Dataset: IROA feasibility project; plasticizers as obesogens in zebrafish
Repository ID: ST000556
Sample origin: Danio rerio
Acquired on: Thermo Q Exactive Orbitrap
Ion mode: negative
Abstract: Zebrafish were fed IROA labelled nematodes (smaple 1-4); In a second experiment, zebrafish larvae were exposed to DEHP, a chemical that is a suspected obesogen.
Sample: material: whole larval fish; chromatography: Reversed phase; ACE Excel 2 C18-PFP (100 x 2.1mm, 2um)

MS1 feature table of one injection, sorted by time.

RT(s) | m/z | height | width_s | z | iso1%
819 | 259.036 | 6.1e4 | 3 | 1 | 14
819 | 85.004 | 7.9e4 | 9 | - | -
820 | 92.025 | 4.1e4 | 3 | - | -
821 | 390.240 | 5.8e4 | 3 | 1 | 30
822 | 92.025 | 4.8e4 | 3 | 1 | 4
825 | 112.998 | 4.8e4 | 3 | - | -
826 | 325.185 | 1.0e5 | 5 | 1 | 21
826 | 92.025 | 4.9e4 | 4 | - | -
827 | 271.228 | 3.0e4 | 3 | 1 | 20
829 | 92.025 | 4.5e4 | 3 | - | -
829 | 337.205 | 4.4e4 | 3 | 1 | 20
833 | 112.989 | 5.2e4 | 5 | - | -
834 | 166.040 | 5.9e4 | 3 | 1 | 10
834 | 167.037 | 4.6e4 | 3 | - | -
834 | 423.074 | 4.4e4 | 3 | 1 | 42
834 | 211.046 | 3.9e4 | 2 | 1 | 13
834 | 433.103 | 2.4e4 | 3 | 1 | 37
834 | 387.098 | 2.3e4 | 2 | 1 | 33
835 | 92.007 | 6.5e4 | 5 | - | -
835 | 297.244 | 1.0e5 | 3 | 1 | 20
835 | 313.239 | 2.2e4 | 3 | 1 | 23
835 | 339.199 | 5.0e4 | 15 | 1 | 21
836 | 92.007 | 6.7e4 | 4 | - | -
836 | 381.232 | 3.5e4 | 3 | 1 | 20
836 | 233.155 | 2.7e4 | 3 | 1 | 21
838 | 104.954 | 6.5e4 | 50 | - | -
838 | 271.228 | 2.9e4 | 3 | 1 | 15
839 | 257.131 | 6.2e4 | 3 | 1 | 18
839 | 92.025 | 4.3e4 | 10 | 1 | 5
840 | 93.008 | 2.9e4 | 4 | - | -
840 | 307.194 | 2.8e4 | 3 | - | -
841 | 291.159 | 3.1e4 | 5 | 1 | 22
843 | 343.228 | 2.2e4 | 3 | 1 | 29
844 | 239.059 | 4.5e4 | 28 | - | -
846 | 92.025 | 4.6e4 | 7 | - | -
848 | 247.171 | 3.7e4 | 3 | 1 | 19
849 | 361.205 | 6.9e4 | 3 | 1 | 23
849 | 120.996 | 4.4e4 | 3 | - | -
850 | 269.213 | 2.1e4 | 3 | 1 | 21
850 | 92.025 | 5.1e4 | 6 | - | -
852 | 271.228 | 5.8e4 | 3 | 1 | 17
853 | 92.007 | 7.0e4 | 34 | - | -
853 | 112.989 | 5.0e4 | 10 | - | -
855 | 92.025 | 5.0e4 | 3 | - | -
856 | 339.199 | 3.1e4 | 7 | 1 | 31
856 | 299.259 | 1.2e5 | 2 | 1 | 23
857 | 92.025 | 5.0e4 | 5 | - | -
857 | 351.221 | 2.2e4 | 3 | 1 | 22
858 | 235.170 | 1.3e5 | 3 | 1 | 18
858 | 112.989 | 4.4e4 | 2 | - | -
859 | 269.213 | 2.6e4 | 3 | 1 | 19
859 | 140.986 | 6.6e4 | 333 | - | -
861 | 299.259 | 8.9e4 | 3 | 1 | 17
867 | 92.025 | 5.1e4 | 7 | - | -
867 | 91.030 | 2.2e4 | 11 | - | -
868 | 367.247 | 3.6e4 | 3 | 1 | 25
868 | 321.209 | 2.5e4 | 3 | 1 | 21
869 | 190.928 | 1.5e5 | 290 | - | -
870 | 112.999 | 3.9e4 | 4 | - | -
871 | 286.943 | 4.1e4 | 3 | 1 | 15
871 | 92.025 | 5.7e4 | 4 | 1 | 7
871 | 91.030 | 2.2e4 | 7 | - | -
871 | 269.213 | 2.4e4 | 3 | - | -
874 | 249.186 | 3.5e4 | 2 | 1 | 15
874 | 146.939 | 1.2e5 | 272 | - | -
874 | 92.007 | 5.8e4 | 2 | - | -
875 | 367.247 | 2.7e4 | 3 | 1 | 21
876 | 92.007 | 5.9e4 | 2 | - | -
876 | 277.145 | 5.0e4 | 3 | 1 | 17
876 | 295.228 | 3.2e4 | 3 | 1 | 22
879 | 258.916 | 2.3e4 | 260 | - | -
879 | 112.989 | 4.2e4 | 5 | - | -
880 | 92.007 | 6.0e4 | 8 | - | -
881 | 297.244 | 3.1e4 | 8 | - | -
884 | 299.259 | 6.6e4 | 3 | 1 | 18
884 | 801.546 | 2.2e4 | 101 | - | -
886 | 297.186 | 2.2e4 | 2 | - | -
889 | 269.212 | 2.4e4 | 3 | 1 | 23
889 | 92.007 | 5.9e4 | 17 | - | -
889 | 180.900 | 3.1e4 | 159 | - | -
889 | 241.055 | 7.5e4 | 3 | 1 | 14
889 | 224.027 | 2.2e4 | 3 | - | -
889 | 240.059 | 1.4e5 | 3 | - | -
889 | 223.028 | 1.1e5 | 3 | - | -
889 | 497.092 | 4.1e4 | 3 | 1 | 41
889 | 507.122 | 3.4e4 | 3 | 1 | 44
891 | 311.201 | 5.4e4 | 2 | 1 | 23
891 | 345.185 | 4.4e4 | 3 | 1 | 30
892 | 162.839 | 3.7e4 | 106 | - | -
894 | 299.260 | 2.4e4 | 4 | 1 | 29
897 | 249.149 | 3.3e4 | 3 | 1 | 19
897 | 160.842 | 4.0e4 | 119 | - | -
898 | 297.244 | 5.0e4 | 3 | 1 | 17
902 | 741.059 | 2.4e4 | 2 | 1 | 36
902 | 112.979 | 2.2e4 | 6 | - | -
902 | 758.048 | 3.5e4 | 2 | 1 | 50
904 | 92.007 | 6.2e4 | 9 | - | -
904 | 800.545 | 4.6e4 | 112 | - | -
904 | 170.871 | 3.3e4 | 116 | - | -
904 | 776.605 | 2.3e4 | 92 | - | -
905 | 297.244 | 4.6e4 | 3 | 1 | 20
905 | 775.600 | 4.3e4 | 105 | - | -
905 | 299.260 | 2.3e4 | 3 | - | -
906 | 271.228 | 5.5e4 | 3 | 1 | 19
908 | 269.212 | 4.5e4 | 3 | 1 | 19
912 | 698.515 | 2.6e4 | 38 | - | -
914 | 172.868 | 2.2e4 | 104 | - | -
915 | 611.160 | 4.8e4 | 4 | 1 | 35
915 | 92.007 | 5.6e4 | 27 | - | -
916 | 122.036 | 2.1e4 | 5 | - | -
920 | 301.217 | 2.7e4 | 3 | - | -
922 | 840.536 | 2.2e4 | 69 | - | -
922 | 92.025 | 9.8e4 | 8 | - | -
927 | 83.024 | 8.9e4 | 20 | - | -
927 | 220.147 | 5.2e4 | 3 | 1 | 13
928 | 91.030 | 3.1e4 | 78 | - | -
929 | 876.579 | 2.7e4 | 67 | - | -
929 | 724.530 | 2.1e4 | 32 | - | -
930 | 852.567 | 8.5e4 | 86 | - | -
931 | 853.571 | 2.6e4 | 70 | - | -
933 | 919.551 | 2.2e4 | 64 | - | -
934 | 92.025 | 1.0e5 | 7 | - | -
934 | 918.546 | 3.9e4 | 79 | - | -
937 | 489.183 | 2.4e4 | 161 | 1 | 37
937 | 112.989 | 4.8e4 | 3 | - | -
939 | 92.007 | 5.9e4 | 11 | - | -
940 | 571.111 | 3.3e4 | 3 | 1 | 55
940 | 241.055 | 8.8e4 | 3 | 1 | 12
940 | 91.022 | 5.0e4 | 4 | - | -
941 | 240.059 | 1.4e5 | 3 | - | -
941 | 223.028 | 1.2e5 | 3 | - | -
941 | 581.138 | 6.9e4 | 3 | 1 | 47
941 | 297.047 | 2.2e4 | 5 | 1 | 31
941 | 224.027 | 2.2e4 | 3 | - | -
941 | 92.025 | 1.1e5 | 4 | - | -
944 | 327.233 | 1.4e5 | 3 | 1 | 22
948 | 227.202 | 7.1e4 | 3 | - | -
948 | 295.189 | 2.8e4 | 3 | 1 | 18
953 | 83.024 | 1.0e5 | 3 | - | -
953 | 110.036 | 4.0e4 | 10 | - | -
953 | 124.051 | 2.6e4 | 3 | - | -
954 | 92.007 | 5.1e4 | 8 | - | -
957 | 91.030 | 3.0e4 | 7 | - | -
957 | 112.979 | 2.1e4 | 10 | - | -
958 | 163.063 | 3.3e4 | 1 | - | -
958 | 148.051 | 2.5e4 | 2 | - | -
960 | 457.184 | 5.9e4 | 5 | 1 | 26
960 | 455.206 | 2.6e4 | 90 | 1 | 32
963 | 92.007 | 5.1e4 | 9 | - | -
964 | 91.030 | 2.8e4 | 6 | - | -
964 | 375.276 | 2.2e4 | 3 | 1 | 23
965 | 253.217 | 5.0e4 | 3 | 1 | 18
965 | 365.246 | 2.9e4 | 3 | 1 | 17
966 | 788.543 | 2.1e4 | 87 | - | -
966 | 801.610 | 2.3e4 | 85 | - | -
967 | 92.007 | 4.8e4 | 1 | - | -
968 | 92.025 | 1.2e5 | 48 | - | -
969 | 92.007 | 5.1e4 | 8 | - | -
970 | 91.030 | 2.9e4 | 4 | - | -
971 | 386.197 | 4.5e4 | 3 | 1 | 24
974 | 279.233 | 3.8e4 | 3 | 1 | 23
974 | 523.155 | 3.0e4 | 5 | - | -
975 | 535.178 | 4.8e4 | 8 | - | -
976 | 91.030 | 2.8e4 | 6 | - | -
981 | 283.263 | 9.5e4 | 8 | 1 | 19
982 | 91.030 | 2.7e4 | 6 | - | -
983 | 92.007 | 5.0e4 | 11 | - | -
985 | 91.030 | 2.8e4 | 4 | - | -
987 | 107.036 | 9.3e4 | 10 | 1 | 3
987 | 109.041 | 7.6e4 | 10 | 1 | 6
987 | 145.052 | 6.1e4 | 2 | - | -
987 | 131.036 | 5.3e4 | 5 | - | -
987 | 122.036 | 4.1e4 | 3 | - | -
987 | 136.051 | 3.7e4 | 8 | - | -
987 | 132.057 | 3.5e4 | 9 | - | -
987 | 163.063 | 3.1e4 | 2 | - | -
987 | 121.052 | 2.8e4 | 9 | - | -
987 | 124.052 | 2.8e4 | 10 | - | -
987 | 148.051 | 2.4e4 | 2 | - | -
987 | 171.067 | 2.4e4 | 8 | - | -
987 | 108.020 | 2.2e4 | 6 | - | -
992 | 92.007 | 4.8e4 | 3 | - | -
997 | 499.211 | 5.2e4 | 144 | - | -
997 | 92.007 | 5.1e4 | 4 | - | -
998 | 426.923 | 2.1e4 | 94 | - | -
1000 | 92.025 | 1.0e5 | 2 | - | -
1001 | 91.030 | 3.3e4 | 16 | - | -
1002 | 655.160 | 9.1e4 | 3 | 1 | 54
1002 | 645.130 | 4.3e4 | 3 | 1 | 56
1002 | 91.022 | 6.3e4 | 3 | - | -
1002 | 656.156 | 4.7e4 | 3 | - | -
1002 | 297.047 | 3.1e4 | 3 | 1 | 25
1002 | 166.040 | 3.0e4 | 5 | 1 | 13
1004 | 92.025 | 1.4e5 | 5 | - | -
1007 | 748.528 | 2.8e4 | 17 | 1 | 49
1007 | 92.025 | 1.4e5 | 2 | - | -
1008 | 384.937 | 9.2e4 | 95 | - | -
1008 | 429.303 | 3.0e4 | 7 | 1 | 33
1010 | 80.974 | 4.0e4 | 132 | - | -
1010 | 578.870 | 2.4e4 | 29 | - | -
1011 | 114.990 | 3.5e4 | 293 | - | -
1012 | 149.994 | 1.1e5 | 93 | - | -
1012 | 238.931 | 9.6e4 | 80 | - | -
1012 | 136.863 | 6.6e4 | 158 | - | -
1012 | 92.007 | 5.2e4 | 16 | - | -
1012 | 196.025 | 2.5e4 | 31 | - | -
1012 | 119.947 | 1.2e5 | 31 | - | -
1012 | 442.892 | 4.5e4 | 42 | - | -
1013 | 144.992 | 2.3e4 | 132 | - | -
1013 | 104.954 | 1.1e5 | 107 | - | -
1013 | 92.928 | 3.8e4 | 22 | - | -
1013 | 240.928 | 3.3e4 | 59 | - | -
1014 | 121.944 | 4.6e4 | 25 | - | -
1014 | 588.895 | 2.4e4 | 43 | - | -
1014 | 94.924 | 2.9e4 | 26 | - | -
1015 | 170.944 | 4.5e4 | 33 | - | -
1015 | 197.963 | 5.5e4 | 26 | - | -
1015 | 83.036 | 2.2e4 | 30 | - | -
1016 | 100.961 | 8.2e4 | 128 | - | -
1016 | 520.909 | 4.2e4 | 65 | 1 | 12
1016 | 374.908 | 5.8e4 | 63 | - | -
1016 | 141.924 | 2.2e4 | 21 | - | -
1016 | 452.921 | 7.0e4 | 72 | - | -
1017 | 141.067 | 5.7e4 | 68 | 1 | 10
1017 | 364.878 | 2.2e4 | 24 | - | -
1018 | 113.989 | 8.8e4 | 333 | - | -
1018 | 162.983 | 7.0e4 | 135 | - | -
1018 | 112.998 | 6.4e4 | 10 | - | -
1018 | 92.007 | 5.2e4 | 6 | - | -
1019 | 316.947 | 1.6e5 | 225 | - | -
1019 | 306.918 | 9.7e4 | 68 | - | -
1020 | 118.992 | 4.7e4 | 231 | - | -
1020 | 296.890 | 3.9e4 | 31 | - | -
1020 | 510.880 | 3.3e4 | 39 | - | -
1020 | 298.886 | 2.7e4 | 26 | - | -
1020 | 925.383 | 2.5e4 | 93 | - | -
1021 | 123.039 | 1.4e5 | 3 | - | -
1021 | 148.040 | 1.3e5 | 3 | - | -
1021 | 174.079 | 1.1e5 | 2 | - | -
1021 | 88.006 | 1.1e5 | 1 | - | -
1021 | 173.071 | 1.0e5 | 3 | - | -
1021 | 150.055 | 8.4e4 | 3 | - | -
1021 | 126.031 | 7.0e4 | 2 | - | -
1021 | 177.042 | 6.5e4 | 3 | - | -
1021 | 123.007 | 5.4e4 | 4 | - | -
1021 | 173.083 | 2.9e4 | 2 | - | -
1021 | 227.069 | 2.6e4 | 2 | - | -
1021 | 164.058 | 2.2e4 | 3 | - | -
1021 | 82.040 | 1.2e5 | 3 | - | -
1021 | 199.073 | 1.1e5 | 3 | - | -
1021 | 176.058 | 1.0e5 | 1 | - | -
1021 | 135.068 | 1.0e5 | 3 | - | -
1021 | 148.063 | 7.2e4 | 2 | - | -
1021 | 162.055 | 6.8e4 | 4 | - | -
1021 | 175.050 | 6.1e4 | 2 | - | -
1021 | 162.043 | 6.0e4 | 2 | - | -
1021 | 179.057 | 6.0e4 | 2 | - | -
1021 | 151.026 | 5.3e4 | 2 | - | -
1021 | 215.068 | 5.2e4 | 1 | - | -
1022 | 94.041 | 1.4e5 | 5 | - | -
1022 | 97.040 | 1.4e5 | 3 | - | -
1022 | 185.058 | 1.2e5 | 3 | - | -
1022 | 98.036 | 1.2e5 | 3 | - | -
1022 | 185.071 | 9.5e4 | 4 | - | -
1022 | 137.047 | 8.7e4 | 3 | - | -
1022 | 84.022 | 7.8e4 | 3 | - | -
1022 | 171.043 | 7.3e4 | 4 | - | -
1022 | 184.050 | 6.5e4 | 3 | - | -
1022 | 202.073 | 6.4e4 | 1 | - | -
1022 | 81.045 | 5.9e4 | 8 | - | -
1022 | 113.035 | 5.3e4 | 3 | - | -
1022 | 213.053 | 4.6e4 | 2 | - | -
1022 | 109.016 | 4.1e4 | 2 | - | -
1022 | 150.067 | 3.7e4 | 1 | - | -
1022 | 189.066 | 3.4e4 | 2 | - | -
1022 | 100.999 | 3.4e4 | 1 | - | -
1022 | 137.023 | 2.8e4 | 2 | - | -
1022 | 198.054 | 2.7e4 | 2 | - | -
1022 | 201.089 | 2.6e4 | 2 | - | -
1022 | 148.051 | 1.5e5 | 4 | - | -
1022 | 166.016 | 1.5e5 | 2 | - | -
1022 | 171.031 | 1.3e5 | 2 | - | -
1022 | 80.025 | 1.3e5 | 4 | - | -
1022 | 211.073 | 1.2e5 | 4 | - | -
1022 | 140.013 | 1.1e5 | 2 | - | -
1022 | 194.047 | 1.1e5 | 2 | - | -
1022 | 209.058 | 1.0e5 | 3 | - | -
1022 | 186.042 | 1.0e5 | 3 | - | -
1022 | 156.057 | 9.2e4 | 2 | - | -
1022 | 136.015 | 9.1e4 | 3 | - | -
1022 | 195.042 | 8.6e4 | 4 | - | -
1022 | 160.052 | 8.5e4 | 2 | - | -
1022 | 185.047 | 7.9e4 | 2 | - | -
1022 | 200.058 | 7.7e4 | 3 | - | -
1022 | 142.023 | 7.3e4 | 1 | - | -
1022 | 169.027 | 7.1e4 | 2 | - | -
1022 | 160.027 | 6.9e4 | 3 | - | -
1022 | 76.006 | 6.9e4 | 3 | - | -
1022 | 153.020 | 6.7e4 | 2 | - | -
1022 | 183.031 | 6.2e4 | 2 | - | -
1022 | 162.031 | 6.1e4 | 1 | - | -
1022 | 198.042 | 6.1e4 | 2 | - | -
1022 | 148.015 | 6.0e4 | 3 | - | -
1022 | 96.009 | 5.9e4 | 2 | - | -
1022 | 206.047 | 5.7e4 | 2 | - | -
1022 | 181.040 | 5.5e4 | 2 | - | -
1022 | 159.043 | 5.4e4 | 3 | - | -
1022 | 195.055 | 5.4e4 | 2 | - | -
1022 | 148.027 | 5.3e4 | 2 | - | -
1022 | 221.059 | 5.1e4 | 2 | - | -
1022 | 164.047 | 5.1e4 | 4 | - | -
1022 | 185.034 | 5.0e4 | 1 | - | -
1022 | 222.053 | 4.9e4 | 1 | - | -
1022 | 212.058 | 4.9e4 | 1 | - | -
1022 | 225.089 | 4.7e4 | 1 | - | -
1022 | 197.047 | 4.0e4 | 1 | - | -
1022 | 181.027 | 3.7e4 | 2 | - | -
1022 | 201.053 | 3.5e4 | 1 | - | -
1022 | 201.065 | 3.3e4 | 1 | - | -
1022 | 186.054 | 3.1e4 | 2 | - | -
1022 | 111.033 | 2.9e4 | 2 | - | -
1022 | 225.053 | 2.9e4 | 1 | - | -
1022 | 98.024 | 2.9e4 | 9 | - | -
1022 | 176.046 | 2.6e4 | 1 | - | -
1022 | 204.053 | 2.3e4 | 2 | - | -
1022 | 160.039 | 1.5e5 | 4 | - | -
1022 | 186.078 | 1.5e5 | 4 | - | -
1022 | 146.023 | 1.4e5 | 3 | - | -
1022 | 157.040 | 1.4e5 | 4 | - | -
1022 | 138.031 | 1.2e5 | 3 | - | -
1022 | 125.035 | 1.1e5 | 5 | - | -
1022 | 175.062 | 9.2e4 | 3 | - | -
1022 | 98.012 | 8.1e4 | 5 | - | -
1022 | 173.059 | 7.6e4 | 2 | - | -
1022 | 198.078 | 7.3e4 | 4 | - | -
1022 | 173.035 | 5.8e4 | 3 | - | -
1022 | 210.079 | 4.6e4 | 1 | - | -
1022 | 182.035 | 4.6e4 | 1 | - | -
1022 | 186.066 | 4.3e4 | 2 | - | -
1022 | 151.063 | 4.3e4 | 2 | - | -
1022 | 96.020 | 2.9e4 | 2 | - | -
1022 | 191.057 | 2.7e4 | 2 | - | -
1022 | 250.085 | 2.2e4 | 2 | - | -
1022 | 163.026 | 6.7e4 | 3 | - | -
1022 | 223.073 | 6.1e4 | 3 | - | -
1022 | 136.039 | 5.0e4 | 2 | - | -
1022 | 152.046 | 4.4e4 | 2 | - | -
1022 | 224.069 | 4.3e4 | 2 | - | -
1022 | 213.090 | 4.0e4 | 2 | - | -
1022 | 236.069 | 3.6e4 | 2 | - | -
1022 | 212.081 | 3.0e4 | 1 | - | -
1022 | 177.078 | 2.3e4 | 2 | - | -
1022 | 154.041 | 1.4e5 | 1 | - | -
1022 | 165.020 | 1.4e5 | 1 | - | -
1022 | 121.041 | 1.4e5 | 5 | - | -
1022 | 180.032 | 1.3e5 | 1 | - | -
1022 | 155.024 | 1.3e5 | 5 | - | -
1022 | 179.036 | 9.2e4 | 1 | - | -
1022 | 115.018 | 8.4e4 | 5 | - | -
1022 | 135.020 | 8.1e4 | 2 | - | -
1022 | 153.033 | 7.6e4 | 1 | - | -
1022 | 137.036 | 7.3e4 | 3 | - | -
1022 | 208.063 | 7.0e4 | 1 | - | -
1022 | 183.067 | 6.9e4 | 2 | - | -
1022 | 193.039 | 6.6e4 | 1 | - | -
1022 | 192.032 | 5.8e4 | 2 | - | -
1022 | 112.007 | 5.6e4 | 2 | - | -
1022 | 182.060 | 5.1e4 | 2 | - | -
1022 | 174.031 | 5.0e4 | 2 | - | -
1022 | 207.042 | 4.7e4 | 2 | - | -
1022 | 187.062 | 4.3e4 | 3 | - | -
1022 | 193.027 | 4.2e4 | 2 | - | -
1022 | 168.056 | 4.0e4 | 2 | - | -
1022 | 169.016 | 4.0e4 | 2 | - | -
1022 | 101.014 | 3.9e4 | 2 | - | -
1022 | 194.035 | 3.8e4 | 1 | - | -
1022 | 197.071 | 3.6e4 | 4 | - | -
1022 | 199.063 | 3.6e4 | 1 | - | -
1022 | 175.026 | 3.0e4 | 2 | - | -
1022 | 214.074 | 2.5e4 | 2 | - | -
1023 | 146.055 | 1.1e5 | 4 | - | -
1023 | 146.060 | 1.0e5 | 4 | - | -
1023 | 77.014 | 8.1e4 | 6 | - | -
1023 | 164.034 | 7.1e4 | 3 | - | -
1023 | 198.066 | 5.6e4 | 3 | - | -
1023 | 84.008 | 5.3e4 | 14 | - | -
1023 | 121.024 | 1.2e5 | 6 | - | -
1023 | 210.066 | 5.6e4 | 4 | - | -
1023 | 174.055 | 4.2e4 | 3 | - | -
1023 | 189.042 | 3.4e4 | 3 | - | -
1023 | 208.051 | 2.2e4 | 3 | - | -
1023 | 85.004 | 1.1e5 | 7 | - | -
1024 | 136.028 | 2.9e4 | 4 | - | -
1025 | 80.974 | 3.2e4 | 10 | - | -
1025 | 147.020 | 2.5e4 | 2 | - | -
1025 | 90.032 | 2.2e4 | 5 | - | -
1025 | 128.047 | 2.2e4 | 1 | - | -
1025 | 133.060 | 2.2e4 | 3 | - | -
1025 | 122.012 | 2.3e4 | 6 | - | -
1026 | 112.015 | 2.6e4 | 5 | - | -
1026 | 87.019 | 6.3e4 | 5 | - | -
1026 | 83.001 | 2.2e4 | 4 | - | -
